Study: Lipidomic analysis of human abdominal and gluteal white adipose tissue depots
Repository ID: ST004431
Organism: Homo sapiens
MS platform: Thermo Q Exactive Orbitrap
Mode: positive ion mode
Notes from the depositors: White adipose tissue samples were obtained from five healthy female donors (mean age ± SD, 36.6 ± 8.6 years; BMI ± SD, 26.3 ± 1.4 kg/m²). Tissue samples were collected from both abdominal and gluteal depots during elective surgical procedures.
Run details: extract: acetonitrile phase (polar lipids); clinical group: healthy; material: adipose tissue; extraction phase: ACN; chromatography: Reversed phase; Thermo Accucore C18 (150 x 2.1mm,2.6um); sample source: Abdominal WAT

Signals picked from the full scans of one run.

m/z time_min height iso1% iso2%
526.3308 1.16 5.8e5 - -
312.1598 1.20 1.0e7 19 -
640.4640 1.20 1.1e6 - -
269.2115 1.20 7.9e5 18 -
256.8510 1.20 5.9e5 39 -
684.4903 1.25 9.8e5 34 -
316.2851 1.25 8.2e5 - -
254.2483 1.25 7.8e5 - -
290.2693 1.29 8.8e7 18 2
425.3169 1.29 7.5e7 29 4
272.2590 1.29 9.3e6 17 -
387.1937 1.29 1.4e6 - -
596.4382 1.29 1.2e6 - -
552.4119 1.29 1.1e6 - -
288.2538 1.29 1.0e6 - -
316.2654 1.29 7.9e5 - -
307.2483 1.29 6.9e5 - -
508.3858 1.33 1.1e6 30 -
385.3179 1.38 1.3e6 19 -
288.2903 1.38 9.0e5 19 51
464.3593 1.38 8.7e5 - -
327.0785 1.38 7.3e5 - -
420.3328 1.38 5.7e5 - -
304.3003 1.42 1.2e6 22 -
320.2074 1.42 9.9e5 - -
510.3189 1.42 9.7e5 - -
515.2742 1.42 7.3e5 - -
294.2070 1.51 1.4e7 19 -
322.2382 1.51 9.8e6 20 -
277.1804 1.51 1.7e6 - -
315.1363 1.51 5.6e5 - -
365.1367 1.55 1.5e6 21 -
388.2125 1.55 1.5e6 - -
343.1548 1.55 7.7e5 - -
346.3322 1.64 3.2e6 22 -
267.1961 1.64 7.5e5 17 -
302.3057 1.69 5.8e7 20 2
288.2540 1.69 3.5e6 16 -
358.2020 1.69 2.6e6 24 -
313.1440 1.69 2.0e6 21 -
335.1260 1.69 1.9e6 - -
346.3133 1.69 1.3e6 19 -
351.1000 1.69 1.2e6 - -
256.3005 1.69 6.7e5 - -
672.3872 1.73 1.2e6 - -
677.3425 1.73 1.1e6 - -
310.2359 1.73 6.6e5 - -
700.4184 1.73 5.9e5 - -
258.2797 1.82 6.1e6 17 -
608.3918 1.82 7.3e5 - -
267.1725 1.87 3.5e6 13 -
468.3907 1.87 8.0e5 23 -
301.1415 1.91 1.6e7 18 -
279.1596 1.91 8.9e6 18 -
318.3008 1.91 6.4e6 18 -
324.2174 1.91 3.6e6 19 -
317.1155 1.91 1.9e6 15 -
300.2903 1.91 1.3e6 18 -
399.2515 1.95 1.6e6 - -
520.3634 1.95 5.8e5 - -
749.5146 2.00 7.0e5 76 -
705.4885 2.04 1.3e6 77 -
727.5017 2.04 8.3e5 81 -
683.4754 2.09 1.8e6 72 -
661.4623 2.13 1.9e6 63 -
273.2543 2.13 8.7e5 - -
332.3318 2.13 5.6e5 26 -
617.4359 2.18 2.2e6 65 -
639.4491 2.18 2.0e6 66 -
595.4229 2.22 2.3e6 65 -
678.4804 2.22 8.9e5 40 11
288.2539 2.22 8.2e5 - -
778.4503 2.22 6.1e5 46 -
573.4098 2.26 2.1e6 62 -
634.4541 2.26 1.6e6 36 -
551.3968 2.31 1.8e6 59 -
590.4277 2.35 2.2e6 34 7
529.3836 2.35 1.5e6 60 -
544.3413 2.35 1.3e6 30 -
425.2156 2.35 1.0e6 - -
403.2337 2.35 8.0e5 - -
448.2917 2.35 6.0e5 - -
258.2433 2.40 3.2e6 17 -
546.4015 2.40 2.6e6 31 -
507.3704 2.40 1.1e6 55 -
485.3575 2.44 8.4e5 63 -
520.3411 2.49 3.7e6 29 5
502.3751 2.49 2.8e6 31 5
502.2942 2.49 1.2e6 30 -
368.2803 2.49 1.2e6 22 -
463.3439 2.49 7.7e5 - -
458.3487 2.53 2.7e6 28 -
688.5221 2.53 7.6e5 37 10
398.2335 2.57 5.4e6 26 -
644.4958 2.57 1.1e6 35 9
423.3015 2.57 8.0e5 - -
414.3223 2.62 1.8e6 24 -
600.4695 2.62 1.4e6 37 8
478.2940 2.62 1.0e6 26 -
330.3371 2.66 9.5e6 20 2
370.2959 2.66 1.1e6 22 -
396.3117 2.66 1.0e6 26 -
410.2910 2.66 9.2e5 24 -
730.4653 2.66 5.7e5 - -
398.3274 2.71 2.0e6 26 -
556.4433 2.71 1.7e6 31 7
343.2038 2.71 8.5e5 - -
732.5485 2.71 5.5e5 41 -
356.3529 2.80 2.1e6 24 -
644.4957 2.80 1.2e6 36 -
342.3736 2.80 7.2e5 19 -
746.4601 2.84 7.0e6 45 12
751.4156 2.84 3.5e6 46 11
468.3905 2.84 2.6e6 25 4
774.4912 2.84 1.9e6 48 -
767.3882 2.84 1.3e6 44 -
448.4158 2.84 1.2e6 31 -
286.3110 2.84 1.2e6 - -
424.3641 2.93 4.1e6 24 4
556.4431 2.93 1.9e6 30 -
730.4652 2.97 1.6e7 47 12
735.4203 2.97 8.2e6 44 10
758.4961 2.97 4.4e6 48 -
751.3929 2.97 4.3e6 45 16
402.3586 2.97 1.4e6 24 -
746.5638 2.97 6.1e5 44 -
512.4170 3.02 2.3e6 29 5
702.5377 3.02 9.6e5 39 -
380.3378 3.02 8.5e5 22 -
346.3322 3.02 5.8e5 - -
658.5114 3.10 1.5e6 38 9
469.3940 3.10 6.9e5 - -
530.3486 3.15 2.4e7 34 6
502.3173 3.15 1.9e7 33 6
485.2908 3.15 1.1e7 31 6
507.2727 3.15 3.6e6 31 -
556.3450 3.15 3.0e6 34 -
523.2469 3.15 2.7e6 32 -
614.4848 3.15 2.1e6 36 7
528.3139 3.15 1.4e6 - -
516.3332 3.15 1.3e6 - -
555.3485 3.15 7.7e5 - -
337.2013 3.15 6.2e5 - -
675.4774 3.15 5.5e5 - -
350.3270 3.19 6.6e5 19 -
631.4514 3.19 6.5e5 - -
653.4641 3.19 6.0e5 86 -
496.3409 3.24 1.1e7 28 4
570.4586 3.24 2.6e6 33 6
463.1316 3.24 1.1e6 - -
480.1584 3.24 5.9e5 - -
383.2047 3.28 5.8e6 20 -
336.3265 3.28 2.1e6 23 -
376.3190 3.28 2.0e6 - -
380.3377 3.28 1.3e6 21 -
399.3953 3.28 1.1e6 - -
399.1788 3.28 7.6e5 21 -
363.3109 3.28 6.1e5 - -
609.4380 3.28 5.5e5 - -
529.4003 3.33 3.5e7 29 5
526.4324 3.33 3.3e6 30 5
528.3942 3.33 2.2e6 - -
551.3823 3.33 1.3e6 31 -
522.3565 3.38 3.3e6 29 -
374.3033 3.38 2.1e6 - -
319.2846 3.38 1.0e6 - -
336.3111 3.38 9.6e5 - -
712.4540 3.42 2.5e7 45 -
717.4096 3.42 5.6e6 49 -
482.4056 3.42 4.8e6 29 5
352.3211 3.42 4.8e6 27 -
259.1690 3.42 3.4e6 - -
740.4831 3.42 3.1e6 49 -
733.3824 3.42 1.7e6 47 -
397.3791 3.42 9.0e5 - -
714.4695 3.46 1.4e9 46 12
719.4238 3.46 1.5e8 45 12
742.4997 3.46 1.2e8 48 12
735.3977 3.46 5.8e7 46 15
473.1923 3.46 2.1e7 28 -
307.1289 3.46 1.8e7 18 -
728.4839 3.46 1.2e7 45 -
529.2550 3.46 8.9e6 30 -
585.3173 3.46 6.7e6 38 -
361.2227 3.46 4.1e6 22 3
487.3528 3.46 1.5e6 30 -
325.1395 3.46 1.2e6 - -
363.1912 3.46 1.2e6 - -
787.4112 3.46 9.5e5 - -
741.4032 3.46 9.5e5 - -
755.4951 3.46 8.1e5 - -
836.5041 3.46 7.0e5 49 -
438.3793 3.51 8.1e6 25 4
378.2494 3.51 1.2e6 21 -
480.3090 3.51 8.2e5 - -
284.3317 3.51 6.9e5 - -
275.2582 3.51 6.1e5 - -
406.2808 3.55 3.4e6 20 4
730.4637 3.60 1.6e6 45 -
654.3330 3.60 1.3e6 37 6
394.3533 3.64 2.0e6 17 -
315.2534 3.64 8.9e5 - -
672.5271 3.64 6.9e5 37 -
377.3268 3.64 5.7e5 - -
309.3269 3.69 9.9e5 - -
628.5009 3.69 9.8e5 36 8
480.3461 3.73 1.4e6 27 -
485.3614 3.78 5.0e6 32 -
427.3581 3.78 2.9e6 32 -
508.4374 3.78 1.3e6 - -
584.4747 3.78 1.2e6 36 6
445.3687 3.78 1.1e6 - -
430.3902 3.78 7.3e5 - -
501.3355 3.78 6.0e5 - -
471.4533 3.82 1.0e6 29 -
713.4626 3.82 1.0e6 - -
716.4494 3.82 9.5e5 - -
734.3907 3.82 5.5e5 - -
358.3687 3.87 6.5e6 23 3
440.4109 3.87 2.0e6 30 -
540.4484 3.87 1.6e6 31 7
357.3119 3.87 5.6e5 - -
438.2991 3.91 6.9e5 - -
404.3017 3.96 1.7e7 23 3
409.2568 3.96 7.8e6 24 -
432.3330 3.96 6.3e6 25 -
271.1909 3.96 3.7e6 15 -
425.2308 3.96 3.0e6 23 -
496.4220 3.96 2.4e6 30 5
452.3957 4.09 4.3e6 25 4
515.2912 4.09 3.4e6 24 -
314.3423 4.09 7.8e5 - -
263.0086 4.09 6.8e5 - -
383.2048 4.14 5.4e6 - -
744.4450 4.14 7.0e5 47 -
300.2904 4.18 2.6e6 20 -
408.3693 4.18 1.1e6 24 -
430.3903 4.23 1.6e6 24 -
749.4002 4.23 7.4e5 48 -
554.1776 4.36 2.8e6 49 31
371.1021 4.36 1.1e6 - -
515.2913 4.41 4.4e6 26 -
532.3179 4.41 1.0e6 - -
537.2732 4.41 5.7e5 - -
728.4860 4.54 8.0e5 - -
749.4152 4.54 6.0e5 - -
524.3725 4.59 7.1e6 30 4
692.3100 4.67 3.7e6 32 -
697.2655 4.72 1.2e6 - -
720.3414 4.72 9.5e5 - -
482.3252 4.72 6.7e5 - -
499.4845 4.85 2.2e6 34 -
738.3891 4.90 8.7e5 - -
717.4599 4.90 7.5e5 - -
902.3963 4.94 2.5e6 56 -
885.3689 4.94 1.1e6 - -
930.4276 4.94 7.0e5 - -
907.3515 4.94 5.6e5 - -
362.2984 4.98 1.3e6 51 -
723.5894 4.98 6.1e5 46 -
807.4780 5.03 1.1e6 47 -
802.5227 5.03 1.1e6 - -
415.2853 5.03 8.2e5 - -
823.4519 5.03 6.2e5 - -
340.2852 5.07 2.9e6 41 -
679.5633 5.07 8.2e5 43 -
504.3694 5.12 9.1e5 31 -
747.5352 5.12 7.3e5 76 -
725.5219 5.16 8.6e5 88 -
692.3100 5.21 6.1e6 31 -
697.2653 5.21 2.4e6 - -
720.3413 5.21 1.4e6 - -
703.5090 5.21 1.1e6 75 -
681.4957 5.25 1.3e6 76 -
468.4421 5.25 9.5e5 - -
466.3302 5.25 6.7e5 - -
659.4827 5.29 1.6e6 71 -
628.1959 5.34 5.5e6 57 40
637.4696 5.38 1.6e6 68 -
615.4565 5.43 1.8e6 72 -
284.2953 5.43 1.7e6 19 -
918.6223 5.47 1.4e7 60 19
923.5773 5.47 9.4e6 60 -
939.5511 5.47 4.7e6 60 -
946.6530 5.47 3.1e6 - -
593.4435 5.47 1.9e6 67 -
328.3216 5.51 1.6e6 - -
571.4303 5.56 1.7e6 68 -
413.2671 5.60 1.6e7 26 4
436.3430 5.60 1.1e7 27 4
429.2411 5.60 3.3e6 27 5
540.4274 5.60 2.4e6 33 -
549.4172 5.60 1.5e6 73 -
422.3272 5.60 5.5e5 - -
527.4041 5.65 1.3e6 60 -
391.2850 5.69 2.1e7 26 -
746.4600 5.69 1.8e6 49 12
279.1596 5.69 1.1e6 21 -
790.5603 5.69 1.1e6 50 15
788.5447 5.69 6.7e5 50 -
751.4153 5.74 1.2e6 46 12
510.4529 5.74 1.1e6 - -
505.3908 5.74 1.1e6 60 -
476.3301 5.74 1.0e6 33 7
459.3032 5.74 7.1e5 32 -
774.4915 5.74 5.5e5 44 -
371.3162 5.78 1.1e7 23 3
388.3430 5.78 1.4e6 27 -
483.3781 5.78 7.2e5 62 -
393.2983 5.82 8.0e6 24 -
416.3742 5.82 5.2e6 25 -
409.2723 5.82 8.4e5 - -
451.3193 5.87 3.3e7 26 4
473.3013 5.87 1.6e7 27 4
496.3772 5.87 1.2e7 28 -
489.2753 5.87 1.4e6 - -
482.3613 5.87 1.0e6 - -
499.2968 5.87 8.7e5 - -
522.3736 5.87 8.3e5 - -
504.3615 5.91 9.2e5 32 -
478.1792 6.04 5.8e5 40 24
934.6424 6.13 2.4e6 63 21
955.5714 6.13 1.3e6 58 -
939.5977 6.13 9.2e5 64 -
368.4258 6.18 3.6e6 26 4
702.2151 6.22 5.9e6 67 51
354.3009 6.31 1.4e6 49 -
441.2986 6.35 2.0e6 30 4
464.3749 6.44 1.0e6 29 4
713.4624 6.48 1.4e6 - -
718.4178 6.48 1.0e6 - -
565.4057 6.48 9.6e5 44 -
734.3919 6.48 5.9e5 61 -
419.3166 6.53 1.8e6 28 -
259.1698 6.53 1.2e6 17 -
503.3299 6.57 2.0e6 30 -
548.3880 6.57 9.9e5 - -
520.3565 6.57 5.6e5 - -
772.5482 6.62 6.3e5 48 -
312.3267 6.80 8.6e5 22 -
338.3424 6.93 4.0e6 25 -
455.3143 6.93 8.0e5 29 -
433.3324 6.93 7.1e5 31 -
360.3245 6.93 6.5e5 - -
493.3513 6.97 2.3e6 30 6
488.3960 7.02 3.2e6 31 -
509.3255 7.02 6.6e5 - -
516.4273 7.06 2.0e6 31 6
430.9148 7.06 5.7e5 - -
776.2341 7.19 5.5e6 70 55
552.1983 7.19 1.8e6 46 32
568.4587 7.19 1.2e6 36 -
253.1804 7.24 1.3e6 - -
492.4061 7.37 2.3e6 33 6
485.3042 7.41 1.2e6 32 8
469.3302 7.46 5.5e6 32 5
447.3480 7.46 3.8e6 31 -
469.3660 7.64 1.4e6 39 -
429.3738 7.64 9.9e5 39 -
483.3457 7.86 6.6e5 31 -
540.4276 8.09 7.3e5 34 -
516.4271 8.18 6.8e6 31 6
521.3824 8.18 5.5e6 32 6
850.2525 8.18 5.0e6 81 68
544.4583 8.18 2.8e6 35 6
902.5768 8.18 2.4e6 54 16
876.5610 8.18 2.0e6 51 -
537.3564 8.18 1.8e6 32 8
907.5322 8.18 5.5e5 49 -
429.3735 8.26 6.9e5 32 -
626.2167 8.35 2.4e6 55 38
830.5710 8.35 1.4e6 50 -
675.5450 8.44 8.6e6 42 9
704.5239 8.44 1.1e6 43 11
754.5397 8.49 9.2e5 51 -
701.5606 8.53 9.9e6 43 11
553.3913 8.53 1.8e6 32 5
531.4091 8.53 1.4e6 31 4
760.5137 8.53 1.3e6 43 -
723.5424 8.53 6.0e5 44 -
955.7589 8.58 2.0e6 61 22
950.8037 8.58 1.7e6 63 23
933.7768 8.58 8.1e5 59 21
806.5710 8.71 4.6e6 51 15
730.5397 8.71 3.8e6 46 12
1194.8210 8.80 7.0e5 79 -
786.5289 8.84 5.9e5 45 -
759.5899 8.89 2.0e6 45 13
570.5486 8.89 8.7e5 40 -
780.5554 8.98 9.5e6 50 -
782.5701 8.98 7.3e6 44 12
689.5606 9.11 5.8e6 42 10
768.5553 9.15 8.3e5 51 -
718.5395 9.15 7.8e5 45 12
756.5551 9.20 8.4e6 46 12
924.2718 9.20 4.5e6 86 79
836.5450 9.29 1.9e6 50 15
904.5921 9.38 1.5e7 52 15
744.5548 9.38 4.0e6 44 12
909.5472 9.38 3.8e6 55 16
